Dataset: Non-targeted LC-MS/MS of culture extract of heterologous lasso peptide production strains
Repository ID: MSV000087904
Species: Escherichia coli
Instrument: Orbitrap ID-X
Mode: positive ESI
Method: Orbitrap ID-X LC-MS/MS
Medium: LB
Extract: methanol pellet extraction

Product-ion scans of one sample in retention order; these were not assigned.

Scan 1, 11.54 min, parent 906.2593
mz_array: [114.0729, 133.0860, 149.0444, 167.0551, 221.0615, 221.0843, 225.0426, 227.0217, 239.0947, 268.9778, 281.0511, 283.0305, 285.0096, 295.1037, 299.0619, 324.9859, 341.0178, 342.9973, 344.9771, 355.0693, 359.0280, 369.2972, 373.0812, 400.9848, 415.0362, 418.9950, 429.0889, 503.1037]
intensity_array: [3, 3, 39, 12, 3, 47, 30, 11, 33, 7, 28, 5, 32, 8, 54, 6, 28, 4, 12, 100, 76, 10, 3, 5, 11, 13, 80, 4]

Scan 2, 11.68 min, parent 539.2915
mz_array: [87.0439, 89.0596, 118.0816, 126.9824, 133.0858, 281.2962, 282.2798, 282.3041, 283.2838, 284.2867, 299.3071, 300.3104, 301.3131, 539.2919]
intensity_array: [3, 7, 1, 1, 4, 16, 35, 13, 100, 55, 15, 30, 18, 94]

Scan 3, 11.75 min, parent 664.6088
mz_array: [85.1009, 87.0434, 89.0592, 109.1011, 117.0909, 125.0975, 133.0853, 151.0962, 177.1117, 195.1221, 221.1389, 239.1490, 283.1752, 327.0754, 383.1402, 384.1442, 439.2041, 440.2064, 495.2654, 496.2693, 551.3290, 552.3320, 608.3941, 664.6041]
intensity_array: [2, 4, 100, 1, 3, 1, 60, 4, 14, 5, 1, 5, 93, 3, 6, 6, 10, 16, 17, 39, 4, 22, 15, 7]

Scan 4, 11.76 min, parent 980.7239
mz_array: [99.0439, 111.0440, 133.0863, 149.0446, 167.0555, 221.0837, 225.0428, 227.0237, 227.2004, 239.0947, 244.0983, 255.2317, 255.2636, 271.2294, 283.2632, 285.0117, 299.0616, 300.0618, 344.9775, 355.0691, 359.0278, 360.0255, 405.8751, 415.0370, 429.0873, 503.1098, 553.7604, 980.7125]
intensity_array: [2, 1, 2, 3, 3, 1, 3, 1, 98, 9, 1, 66, 2, 1, 100, 1, 15, 1, 2, 7, 8, 2, 1, 3, 5, 1, 1, 12]

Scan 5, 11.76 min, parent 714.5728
mz_array: [83.0865, 85.1024, 87.0453, 87.0815, 89.0609, 97.1026, 99.1183, 111.1182, 117.0927, 129.0921, 131.1086, 133.0879, 177.1145, 185.0828, 213.2245, 221.1419, 233.1565, 257.2503, 283.2682, 301.2794, 309.2824, 313.2754, 350.7563, 439.8622, 455.3434, 551.5166]
intensity_array: [8, 28, 16, 6, 100, 14, 4, 11, 26, 5, 8, 25, 11, 5, 7, 12, 8, 9, 6, 27, 8, 5, 4, 4, 4, 12]

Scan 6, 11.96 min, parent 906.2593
mz_array: [149.0450, 167.0557, 221.0850, 222.0862, 225.0434, 226.0452, 227.0209, 239.0956, 241.0933, 268.9786, 281.0527, 282.0527, 285.0110, 286.0103, 299.0629, 300.0636, 301.0603, 341.0189, 343.0153, 355.0708, 356.0720, 357.0691, 359.0297, 360.0295, 361.0279, 429.0906, 430.0914, 431.0888]
intensity_array: [48, 18, 44, 12, 36, 11, 9, 41, 10, 9, 31, 9, 43, 10, 57, 20, 18, 21, 9, 100, 35, 48, 64, 27, 35, 54, 31, 42]

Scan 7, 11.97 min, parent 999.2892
mz_array: [149.0450, 167.0555, 221.0850, 223.0643, 225.0437, 239.0963, 268.9795, 281.0524, 282.0528, 285.0111, 286.0116, 299.0630, 300.0635, 324.9863, 341.0195, 342.0195, 344.9786, 355.0709, 356.0716, 359.0295, 360.0298, 371.1026, 372.1035, 415.0400, 416.0383, 429.0911, 430.0914, 504.1099]
intensity_array: [34, 13, 13, 14, 15, 9, 19, 29, 11, 49, 19, 50, 15, 7, 20, 10, 16, 100, 61, 75, 28, 24, 16, 21, 11, 35, 32, 9]

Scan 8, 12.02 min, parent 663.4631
mz_array: [89.0594, 89.1047, 95.0850, 327.0774, 383.1413, 407.2010, 439.2034, 495.2652, 505.3504, 551.3276, 607.3909, 663.4636]
intensity_array: [1, 1, 1, 2, 8, 1, 19, 41, 1, 19, 10, 100]

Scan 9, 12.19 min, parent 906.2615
mz_array: [149.0443, 167.0550, 221.0842, 225.0423, 227.0217, 239.0944, 268.9791, 273.0709, 279.2577, 281.0511, 285.0099, 295.1034, 299.0617, 303.0224, 324.9851, 341.0178, 342.9956, 344.9754, 355.0692, 359.0276, 373.0789, 415.0366, 418.9944, 429.0887, 489.0551, 503.1082, 641.7765, 738.4933]
intensity_array: [35, 12, 49, 29, 8, 34, 6, 3, 3, 23, 31, 11, 54, 4, 6, 24, 4, 13, 100, 68, 5, 14, 11, 86, 4, 4, 3, 4]

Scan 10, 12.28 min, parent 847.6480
mz_array: [95.0854, 109.1012, 134.1278, 142.8727, 193.8940, 259.1724, 281.1587, 288.3560, 299.1071, 299.1653, 313.1799, 325.1805, 410.7451, 478.1141, 549.4809, 579.4020, 591.4050, 593.4202, 605.4199, 739.6877, 783.6494, 847.6446]
intensity_array: [2, 1, 1, 1, 1, 2, 1, 1, 1, 34, 2, 3, 1, 1, 2, 5, 9, 12, 6, 2, 6, 100]

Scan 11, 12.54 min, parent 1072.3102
mz_array: [129.0893, 149.0448, 167.0542, 223.0648, 225.0428, 227.0223, 239.0957, 268.9779, 281.0525, 282.0514, 285.0107, 286.0099, 299.0626, 300.0636, 341.0175, 355.0707, 356.0714, 359.0288, 360.0289, 371.1026, 372.1029, 429.0915, 430.0925, 446.1286, 546.8492, 635.2863]
intensity_array: [4, 18, 7, 9, 15, 8, 7, 11, 18, 11, 37, 9, 34, 20, 16, 100, 52, 40, 22, 25, 15, 26, 18, 7, 6, 7]

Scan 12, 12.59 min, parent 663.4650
mz_array: [87.0437, 89.0591, 115.0746, 117.0904, 133.0855, 255.2316, 327.0784, 383.1412, 439.2038, 495.1784, 495.2658, 551.2299, 551.3282, 567.3423, 607.3913, 663.4646]
intensity_array: [1, 2, 1, 1, 1, 1, 3, 13, 31, 1, 60, 1, 30, 1, 16, 100]

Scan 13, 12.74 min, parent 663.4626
mz_array: [81.0699, 87.0436, 89.0594, 99.0800, 115.0747, 117.0901, 133.0856, 175.1329, 327.0782, 383.1411, 439.2033, 481.2614, 495.1776, 495.2656, 514.9344, 551.1846, 551.3282, 607.3906, 663.4640]
intensity_array: [1, 2, 1, 1, 2, 2, 1, 1, 2, 11, 30, 1, 1, 68, 1, 1, 31, 16, 100]

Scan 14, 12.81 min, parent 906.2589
mz_array: [117.0911, 133.0856, 149.0451, 167.0556, 221.0852, 225.0436, 227.0228, 235.9675, 239.0959, 244.9074, 268.9794, 281.0532, 283.0328, 285.0107, 295.1044, 299.0633, 306.9559, 312.0913, 313.1126, 324.9912, 341.0192, 344.9780, 355.0711, 359.0296, 415.0396, 418.9961, 429.0916, 489.0564]
intensity_array: [5, 7, 35, 16, 44, 21, 7, 4, 36, 4, 6, 28, 5, 24, 11, 53, 4, 5, 5, 5, 20, 11, 100, 75, 10, 10, 75, 8]

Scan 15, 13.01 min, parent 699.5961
mz_array: [81.0706, 83.0867, 85.1024, 89.0068, 89.0606, 95.0866, 97.1025, 105.0020, 111.1186, 123.0125, 125.1336, 357.2888, 429.3127, 505.5583, 537.5009, 538.4949, 699.6024]
intensity_array: [2, 9, 9, 6, 2, 2, 10, 100, 5, 1, 1, 3, 13, 1, 1, 2, 7]

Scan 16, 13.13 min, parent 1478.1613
mz_array: [537.4924, 559.4760, 685.2302, 685.2998, 685.4422, 686.2325, 686.3020, 686.4456, 815.7175, 816.7214]
intensity_array: [1, 2, 2, 1, 100, 1, 1, 87, 23, 29]

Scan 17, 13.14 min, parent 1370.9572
mz_array: [327.0781, 328.0812, 383.1413, 384.1445, 439.2035, 440.2069, 495.2657, 496.2686, 497.2719, 551.3281, 552.3314, 553.3342, 607.3909, 608.3942, 609.3965, 663.4529, 664.4563, 665.4595, 708.5106, 709.5140]
intensity_array: [4, 1, 7, 3, 29, 14, 100, 54, 2, 68, 45, 2, 65, 52, 2, 94, 90, 3, 16, 16]

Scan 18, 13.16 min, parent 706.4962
mz_array: [327.0844, 383.1488, 439.1045, 439.1376, 439.2121, 495.1032, 495.1498, 495.1890, 495.2751, 551.1871, 551.2336, 551.3395, 607.2319, 607.2866, 607.4031, 663.4664]
intensity_array: [2, 9, 1, 1, 38, 1, 3, 4, 100, 2, 2, 59, 1, 2, 47, 36]

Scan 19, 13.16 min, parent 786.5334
mz_array: [124.0878, 327.0818, 383.1445, 439.2082, 495.2708, 551.3338, 607.3975, 663.4606]
intensity_array: [100, 1, 5, 19, 52, 32, 29, 23]

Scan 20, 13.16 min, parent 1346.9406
mz_array: [383.1416, 384.1451, 385.1477, 439.2035, 440.2065, 441.2101, 442.2130, 495.2656, 496.2686, 497.2719, 498.2746, 499.2773, 551.3277, 552.3312, 553.3344, 554.3373, 555.3410, 607.3909, 608.3937, 609.3967, 610.3995, 611.4034, 663.4521, 664.4557, 665.4587, 666.4622, 667.4650, 685.4340]
intensity_array: [3, 4, 3, 11, 18, 14, 5, 28, 58, 50, 22, 4, 15, 36, 37, 20, 4, 11, 32, 41, 22, 6, 12, 41, 59, 41, 11, 100]

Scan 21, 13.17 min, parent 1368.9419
mz_array: [327.0774, 383.1407, 439.2029, 495.2651, 551.3275, 607.3903, 663.4521, 706.4953]
intensity_array: [4, 7, 27, 94, 66, 66, 100, 1]

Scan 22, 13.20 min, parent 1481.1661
mz_array: [156.1384, 538.4839, 559.4750, 560.4740, 685.2958, 685.4348, 685.5721, 686.4380, 687.4407, 688.4438, 815.7093, 816.7112, 817.5410, 817.7142, 818.7181, 1218.6617]
intensity_array: [2, 1, 1, 1, 1, 47, 2, 100, 84, 23, 7, 24, 1, 28, 13, 1]

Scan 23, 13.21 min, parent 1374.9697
mz_array: [384.1467, 439.2076, 440.2118, 441.2169, 495.2705, 496.2744, 497.2765, 498.2791, 499.2795, 551.3340, 552.3372, 553.3405, 554.3434, 607.3975, 608.4016, 609.4041, 610.4083, 611.4108, 663.4601, 664.4628, 665.4669, 665.5761, 666.4699, 667.4752, 709.5218, 710.5252, 711.5155, 712.5072]
intensity_array: [9, 15, 25, 17, 49, 82, 76, 36, 6, 25, 64, 53, 30, 21, 53, 64, 33, 6, 22, 72, 100, 6, 70, 21, 9, 16, 23, 16]

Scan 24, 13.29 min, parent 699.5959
mz_array: [83.0811, 83.0872, 85.0966, 85.1029, 86.9912, 89.0073, 97.0952, 97.1031, 104.9937, 105.0026, 107.0176, 111.1192, 123.0135, 125.1352, 177.0258, 357.2905, 375.3030, 429.3148]
intensity_array: [1, 7, 2, 9, 1, 6, 1, 9, 14, 100, 1, 5, 1, 2, 1, 3, 2, 14]

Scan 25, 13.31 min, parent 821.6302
mz_array: [89.0593, 90.0629, 95.0853, 133.0855, 134.0888, 177.1120, 259.1718, 281.1546, 284.1393, 299.1263, 299.1653, 313.1820, 339.1973, 479.4058, 493.4240, 515.4053, 523.4728, 545.4543, 565.3898, 579.4060, 593.4208, 607.4410, 617.4736, 636.3937, 685.4356, 757.6299, 806.6029, 821.6290]
intensity_array: [7, 1, 1, 6, 1, 1, 3, 1, 1, 1, 41, 1, 2, 1, 1, 2, 2, 2, 9, 21, 6, 1, 1, 1, 5, 6, 1, 100]

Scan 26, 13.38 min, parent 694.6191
mz_array: [87.0436, 89.0592, 95.0853, 117.0903, 133.0854, 151.0958, 166.9446, 177.1118, 195.1224, 221.1368, 239.1478, 278.9487, 283.1746, 327.1560, 327.2011, 327.2467, 338.1978, 439.2055, 495.2652, 551.3281, 607.3978, 663.4507, 694.6178]
intensity_array: [4, 100, 1, 2, 69, 2, 1, 15, 2, 4, 5, 1, 7, 2, 72, 2, 2, 2, 9, 5, 3, 2, 12]

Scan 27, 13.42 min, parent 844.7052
mz_array: [95.0851, 97.1010, 109.1009, 123.1165, 133.0858, 175.1474, 184.9785, 231.1769, 259.1725, 259.2046, 277.1836, 299.2587, 307.2636, 313.2713, 333.2095, 340.0794, 502.2898, 523.4713, 543.4089, 557.4234, 571.4394, 708.4990, 799.6508]
intensity_array: [4, 2, 2, 1, 1, 1, 1, 2, 100, 3, 3, 2, 2, 2, 3, 1, 1, 32, 10, 14, 10, 2, 2]

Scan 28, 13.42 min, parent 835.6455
mz_array: [89.0593, 90.0627, 95.0853, 133.0854, 134.0888, 173.0781, 177.1119, 227.2001, 259.1726, 281.1544, 299.1259, 299.1650, 313.1792, 339.1934, 515.4042, 537.4854, 565.3906, 569.1842, 579.4049, 593.4207, 596.5522, 607.4313, 635.3885, 636.3881, 723.4666, 771.6469, 820.6228, 835.6423]
intensity_array: [15, 2, 1, 12, 2, 3, 3, 4, 3, 1, 1, 38, 1, 1, 1, 2, 1, 1, 17, 12, 1, 2, 1, 3, 1, 5, 1, 100]

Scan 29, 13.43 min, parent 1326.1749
mz_array: [149.0448, 173.9547, 197.1601, 297.9843, 354.3942, 533.4529, 534.4571, 537.4872, 574.4968, 815.7062, 816.7101, 981.8893]
intensity_array: [3, 2, 3, 3, 3, 100, 59, 4, 4, 30, 61, 3]

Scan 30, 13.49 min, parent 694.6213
mz_array: [87.0444, 89.0601, 90.0634, 95.0862, 133.0868, 134.0901, 159.0834, 176.9442, 177.1136, 178.1167, 239.1508, 283.1781, 284.1811, 307.2657, 327.2047, 328.2080, 496.2748]
intensity_array: [3, 100, 10, 2, 70, 10, 2, 2, 11, 5, 3, 5, 2, 3, 54, 29, 2]

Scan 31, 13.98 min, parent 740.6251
mz_array: [83.0499, 83.0864, 87.0453, 89.0610, 95.0869, 101.0613, 109.1029, 113.1344, 117.0928, 119.0716, 127.0771, 131.0724, 133.0881, 149.0825, 151.1507, 171.1028, 177.1152, 215.1305, 221.1425, 239.1535, 245.2154, 313.1904, 351.2816, 425.3193, 499.3560, 537.4423, 611.4856, 723.6097]
intensity_array: [4, 4, 13, 100, 13, 10, 8, 6, 7, 4, 4, 8, 58, 6, 12, 3, 11, 3, 10, 17, 6, 5, 9, 6, 7, 6, 10, 5]
